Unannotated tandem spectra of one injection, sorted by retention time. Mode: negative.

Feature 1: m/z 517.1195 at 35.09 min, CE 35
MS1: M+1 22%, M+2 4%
193.033, 10
281.014, 5
337.171, 14
355.223, 15
399.189, 5
413.246, 45
431.180, 7
437.094, 7
457.225, 7
471.187, 10
473.341, 28
481.277, 8
487.111, 10
499.149, 100

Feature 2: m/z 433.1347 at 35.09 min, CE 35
178.984, 13
387.196, 100

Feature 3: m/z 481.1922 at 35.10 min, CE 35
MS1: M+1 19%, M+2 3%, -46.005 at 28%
161.055, 21
174.949, 20
307.309, 72
321.274, 14
350.697, 14
351.329, 59
393.342, 13
403.282, 11
423.321, 26
435.173, 15
436.203, 65
437.316, 100
447.064, 17
465.330, 43

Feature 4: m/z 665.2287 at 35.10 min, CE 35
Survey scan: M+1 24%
341.223, 8
459.246, 14
477.198, 5
485.265, 11
503.286, 100
505.367, 17
521.397, 15
575.492, 4
621.366, 14
629.375, 11
646.350, 7
647.463, 22

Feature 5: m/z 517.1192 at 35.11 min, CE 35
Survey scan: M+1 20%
193.146, 12
281.197, 5
337.213, 48
355.211, 32
413.248, 33
431.075, 5
471.121, 7
473.263, 78
481.316, 4
487.087, 14
499.115, 100

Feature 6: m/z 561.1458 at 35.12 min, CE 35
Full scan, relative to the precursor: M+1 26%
517.264, 100
543.451, 10

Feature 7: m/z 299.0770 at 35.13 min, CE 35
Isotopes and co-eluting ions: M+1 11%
136.946, 100

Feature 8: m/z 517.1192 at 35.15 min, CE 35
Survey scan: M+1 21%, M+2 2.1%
193.125, 6
281.181, 5
337.070, 18
355.228, 12
413.322, 21
431.244, 6
457.036, 5
473.225, 100
481.167, 6
487.149, 12
499.196, 93

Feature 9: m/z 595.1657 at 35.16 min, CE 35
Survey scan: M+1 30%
355.187, 100
385.207, 83
415.235, 29
457.228, 22
475.187, 77
487.257, 20
505.223, 23
577.270, 15

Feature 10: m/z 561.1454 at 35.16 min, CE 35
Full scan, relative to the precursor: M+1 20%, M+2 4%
517.225, 100
543.292, 12

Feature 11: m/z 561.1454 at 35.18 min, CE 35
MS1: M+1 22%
517.214, 100
543.437, 6

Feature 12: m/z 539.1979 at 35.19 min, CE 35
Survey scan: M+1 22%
215.047, 18
317.126, 15
363.296, 18
377.224, 100

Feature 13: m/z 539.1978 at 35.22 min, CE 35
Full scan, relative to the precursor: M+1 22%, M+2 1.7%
215.154, 17
257.186, 4
287.081, 5
317.210, 17
363.261, 9
377.160, 100
493.352, 4

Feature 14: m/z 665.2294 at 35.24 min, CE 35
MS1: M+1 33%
221.192, 4
341.246, 9
459.326, 12
477.351, 7
485.246, 17
503.357, 100
505.348, 20
521.362, 16
611.325, 5
621.375, 28
629.468, 12
646.372, 5
647.424, 21

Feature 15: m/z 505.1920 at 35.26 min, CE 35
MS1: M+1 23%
157.074, 10
174.959, 22
335.229, 10
337.060, 16
387.262, 27
399.210, 39
415.050, 14
417.195, 9
429.212, 34
445.290, 60
459.204, 40
469.291, 34
473.270, 19
487.310, 100

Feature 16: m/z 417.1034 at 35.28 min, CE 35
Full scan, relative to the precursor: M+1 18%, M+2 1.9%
151.021, 23
152.004, 44
153.047, 7
162.981, 20
177.039, 11
179.017, 20
207.052, 8
219.047, 11
222.992, 4
241.053, 100
267.095, 15
285.142, 45
373.137, 4
399.263, 17

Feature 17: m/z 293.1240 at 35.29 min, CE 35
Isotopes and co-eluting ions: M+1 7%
88.933, 5
101.041, 7
112.995, 7
124.996, 4
130.973, 100
173.062, 5

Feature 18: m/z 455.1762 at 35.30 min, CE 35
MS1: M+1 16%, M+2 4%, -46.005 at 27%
131.090, 10
156.967, 17
160.984, 28
175.049, 39
275.177, 22
279.137, 61
293.177, 53
337.244, 8
367.289, 9
393.377, 24
395.247, 85
409.176, 28
410.164, 14
437.258, 100

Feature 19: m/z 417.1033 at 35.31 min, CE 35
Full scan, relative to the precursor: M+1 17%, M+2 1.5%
151.033, 22
151.950, 57
153.007, 10
163.079, 28
175.044, 7
177.056, 9
179.089, 15
207.143, 9
219.107, 8
241.164, 100
267.071, 13
285.131, 46
373.212, 7
399.216, 14

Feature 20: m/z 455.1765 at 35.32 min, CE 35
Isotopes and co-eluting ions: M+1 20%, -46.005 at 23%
156.927, 12
160.959, 19
174.977, 50
275.231, 27
279.196, 52
293.232, 33
337.173, 14
379.078, 8
393.217, 16
395.212, 55
408.757, 9
409.384, 24
419.419, 7
437.217, 100

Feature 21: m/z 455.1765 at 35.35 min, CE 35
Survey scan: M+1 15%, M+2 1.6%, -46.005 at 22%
130.911, 10
156.910, 17
161.051, 38
174.947, 70
275.192, 20
279.113, 73
293.254, 39
337.307, 23
349.090, 10
393.300, 10
395.138, 60
409.322, 72
419.368, 16
437.317, 100

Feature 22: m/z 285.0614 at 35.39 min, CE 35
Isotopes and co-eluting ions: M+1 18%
152.940, 100

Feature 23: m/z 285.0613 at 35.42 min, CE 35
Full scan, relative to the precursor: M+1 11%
152.927, 100

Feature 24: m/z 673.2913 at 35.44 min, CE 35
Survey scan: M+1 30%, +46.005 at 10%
293.185, 21
455.289, 10
553.097, 5
575.263, 100
629.335, 4
655.344, 4

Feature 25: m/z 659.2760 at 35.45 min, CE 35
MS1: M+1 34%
321.307, 7
465.422, 7
482.535, 12
483.456, 56
529.408, 13
597.537, 4
599.325, 7
623.454, 8
641.212, 100
649.636, 65
650.427, 7

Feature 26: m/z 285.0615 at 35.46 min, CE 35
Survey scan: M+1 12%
152.936, 100

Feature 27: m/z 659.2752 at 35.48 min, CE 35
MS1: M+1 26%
321.358, 8
335.200, 7
465.324, 11
482.492, 12
483.409, 60
529.388, 10
530.379, 5
562.739, 5
599.527, 6
615.455, 5
641.285, 100
649.625, 40
650.520, 7

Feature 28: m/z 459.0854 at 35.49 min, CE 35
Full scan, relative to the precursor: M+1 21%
163.019, 9
164.026, 6
181.084, 6
199.020, 27
212.986, 100
245.127, 7
361.242, 25
412.228, 17
415.068, 4
441.237, 14

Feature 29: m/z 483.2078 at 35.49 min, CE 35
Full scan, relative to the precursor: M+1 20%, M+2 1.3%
174.902, 26
307.325, 35
308.257, 67
309.252, 23
323.104, 28
352.416, 50
423.459, 33
424.284, 57
425.171, 26
438.273, 66
439.226, 48
448.378, 20
466.293, 100
467.225, 41

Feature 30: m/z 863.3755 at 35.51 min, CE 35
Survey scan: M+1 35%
434.019, 13
449.346, 9
460.473, 11
483.167, 22
483.872, 13
731.551, 13
747.603, 9
777.317, 14
801.500, 12
816.502, 13
819.485, 100
831.860, 59
833.774, 10
845.377, 14

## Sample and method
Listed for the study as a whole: Petroselinum crispum, blank sample
Acquired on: LTQ-FT (Thermo Fisher Scientific)
Sample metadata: cultivar: Paramount; organism: Petroselinum crispum; treatment: cultivation shelf grown, 15N labeled
Data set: LC-MS analysis of parsley
